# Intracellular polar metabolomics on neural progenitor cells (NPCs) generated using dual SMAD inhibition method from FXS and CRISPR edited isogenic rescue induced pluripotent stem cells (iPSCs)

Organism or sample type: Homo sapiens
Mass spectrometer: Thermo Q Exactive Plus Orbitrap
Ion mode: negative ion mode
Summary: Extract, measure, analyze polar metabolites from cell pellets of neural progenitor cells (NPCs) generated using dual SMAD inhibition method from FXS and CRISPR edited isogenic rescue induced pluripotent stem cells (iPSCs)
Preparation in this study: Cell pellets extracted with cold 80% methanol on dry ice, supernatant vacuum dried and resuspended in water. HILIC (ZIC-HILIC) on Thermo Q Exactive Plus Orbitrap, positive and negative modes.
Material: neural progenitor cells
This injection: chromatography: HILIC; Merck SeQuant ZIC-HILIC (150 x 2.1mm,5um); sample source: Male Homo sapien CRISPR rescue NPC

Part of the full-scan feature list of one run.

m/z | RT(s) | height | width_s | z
137.939 | 851 | 1.7e6 | 204 | 1
94.979 | 858 | 1.9e7 | 13 | -
161.045 | 858 | 7.6e6 | 22 | -
174.946 | 858 | 5.0e6 | 7 | -
83.024 | 860 | 1.3e6 | 10 | -
106.040 | 861 | 6.8e6 | 36 | -
107.035 | 861 | 4.4e6 | 36 | -
78.958 | 861 | 2.5e6 | 10 | -
132.056 | 861 | 2.0e6 | 36 | 1
122.035 | 861 | 1.0e6 | 36 | -
121.051 | 861 | 9.6e5 | 36 | -
148.051 | 861 | 9.3e5 | 29 | 1
134.035 | 861 | 8.4e5 | 29 | -
136.050 | 861 | 7.6e5 | 12 | -
133.050 | 861 | 7.0e5 | 20 | 1
94.979 | 864 | 1.8e7 | 14 | -
94.992 | 867 | 1.4e6 | 9 | -
78.958 | 871 | 2.1e6 | 10 | -
154.946 | 871 | 1.4e6 | 155 | -
94.979 | 876 | 1.8e7 | 10 | -
161.045 | 884 | 7.8e6 | 23 | -
174.946 | 890 | 3.9e6 | 6 | -
125.023 | 896 | 2.7e6 | 216 | -
78.958 | 897 | 2.0e6 | 10 | -
94.992 | 897 | 1.6e6 | 26 | -
161.045 | 899 | 7.6e6 | 14 | -
94.979 | 915 | 1.7e7 | 12 | -
161.045 | 916 | 6.6e6 | 20 | -
78.958 | 916 | 1.6e6 | 6 | -
94.979 | 921 | 1.6e7 | 6 | -
94.979 | 932 | 1.6e7 | 4 | -
161.045 | 934 | 6.9e6 | 6 | -
161.045 | 939 | 6.7e6 | 10 | -
94.979 | 941 | 1.6e7 | 10 | -
94.992 | 944 | 2.1e6 | 10 | -
94.979 | 948 | 1.7e7 | 19 | -
161.045 | 952 | 6.5e6 | 6 | -
133.051 | 952 | 6.4e5 | 30 | -
161.045 | 958 | 6.4e6 | 7 | -
106.040 | 958 | 5.9e6 | 16 | -
94.992 | 958 | 2.3e6 | 14 | -
94.979 | 968 | 1.6e7 | 9 | -
106.040 | 970 | 5.5e6 | 9 | -
161.045 | 971 | 6.7e6 | 12 | -
94.992 | 971 | 2.5e6 | 14 | -
161.045 | 980 | 6.9e6 | 6 | -
